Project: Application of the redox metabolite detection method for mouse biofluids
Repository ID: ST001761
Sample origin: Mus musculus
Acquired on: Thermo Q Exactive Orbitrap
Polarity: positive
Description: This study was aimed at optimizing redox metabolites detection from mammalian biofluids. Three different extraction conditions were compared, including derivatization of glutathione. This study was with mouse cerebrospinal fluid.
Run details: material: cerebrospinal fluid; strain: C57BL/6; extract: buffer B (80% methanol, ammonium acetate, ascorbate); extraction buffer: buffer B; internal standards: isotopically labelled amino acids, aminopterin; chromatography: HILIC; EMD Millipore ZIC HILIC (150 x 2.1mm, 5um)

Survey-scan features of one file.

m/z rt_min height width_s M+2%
140.959 14.87 2.9e4 108 -
156.149 14.87 2.7e4 29 -
183.138 14.87 2.4e4 60 -
304.936 14.87 2.1e4 54 -
136.112 14.87 2.1e4 74 -
300.201 14.87 1.8e4 12 -
304.899 14.87 1.8e4 14 -
87.044 14.87 1.8e4 21 -
196.967 14.87 1.7e4 20 -
404.235 14.87 1.7e4 6 -
126.128 14.87 1.7e4 11 -
309.227 14.90 2.1e4 65 -
175.112 14.92 2.8e4 20 -
340.881 14.92 1.8e4 18 -
211.952 14.92 1.7e4 12 -
308.279 14.92 1.6e4 33 -
220.133 14.95 2.9e4 92 -
686.200 14.95 2.7e4 65 -
182.009 14.95 1.9e4 20 -
251.046 14.97 2.7e4 175 -
708.487 14.97 1.9e4 32 -
279.180 14.97 1.8e4 15 -
166.046 15.00 2.7e4 176 -
180.102 15.00 2.4e4 115 -
114.955 15.00 1.6e4 26 -
79.021 15.02 2.6e4 36 -
190.050 15.02 2.4e4 135 -
137.096 15.02 1.9e4 80 -
266.914 15.02 1.8e4 23 -
141.066 15.02 1.8e4 50 -
201.160 15.05 1.8e4 54 -
556.440 15.05 1.7e4 23 -
164.136 15.05 1.7e4 12 -
212.986 15.05 1.6e4 29 -
140.107 15.07 2.6e4 27 -
437.345 15.07 2.5e4 48 -
167.081 15.07 2.4e4 51 -
493.350 15.07 1.9e4 21 -
154.134 15.07 1.8e4 20 -
126.102 15.07 1.8e4 15 -
165.068 15.07 1.7e4 9 -
362.210 15.10 2.9e4 51 -
195.138 15.10 2.0e4 48 -
127.050 15.10 1.9e4 44 -
400.253 15.10 1.9e4 11 -
143.081 15.10 1.7e4 36 -
213.185 15.12 2.3e4 94 -
126.091 15.12 1.9e4 27 -
155.154 15.12 1.6e4 45 -
344.892 15.12 1.6e4 23 -
169.170 15.15 2.0e4 9 -
143.048 15.15 1.9e4 12 -
222.112 15.17 3.3e4 87 -
168.138 15.17 3.0e4 214 -
180.159 15.17 2.7e4 89 -
183.168 15.17 2.4e4 56 -
278.268 15.17 2.2e4 48 -
166.123 15.17 2.1e4 33 -
152.071 15.17 2.1e4 18 -
145.122 15.17 1.9e4 24 -
297.058 15.17 1.7e4 14 -
211.952 15.17 1.6e4 8 -
203.143 15.20 2.5e4 128 -
539.163 15.20 2.2e4 15 -
182.024 15.20 2.0e4 38 -
187.945 15.20 1.7e4 33 -
193.159 15.22 2.0e4 21 -
378.874 15.22 1.9e4 20 -
250.994 15.22 1.6e4 29 -
215.164 15.25 2.5e4 78 -
166.064 15.25 2.3e4 151 -
358.979 15.27 2.8e4 66 -
230.139 15.27 2.6e4 74 -
417.238 15.27 2.4e4 26 -
164.128 15.27 2.3e4 17 -
202.068 15.27 2.0e4 11 -
112.095 15.27 2.0e4 56 -
153.102 15.27 1.9e4 18 -
152.118 15.27 1.9e4 12 -
152.107 15.27 1.8e4 18 -
139.087 15.27 1.8e4 15 -
221.074 15.27 1.7e4 12 -
312.228 15.27 1.7e4 17 -
832.238 15.27 1.7e4 14 -
612.180 15.30 3.3e4 166 -
218.895 15.30 2.9e4 161 -
208.133 15.30 1.9e4 33 -
185.092 15.32 2.5e4 48 -
191.128 15.32 2.3e4 50 -
171.959 15.32 2.1e4 51 -
405.299 15.32 2.1e4 94 -
129.091 15.32 1.9e4 17 -
153.066 15.32 1.7e4 17 -
137.071 15.32 1.7e4 35 -
223.096 15.32 1.6e4 14 -
189.135 15.35 5.2e4 20 -
180.044 15.35 2.3e4 56 -
154.123 15.35 1.7e4 11 -
142.086 15.38 2.0e4 23 -
126.066 15.40 2.4e4 77 -
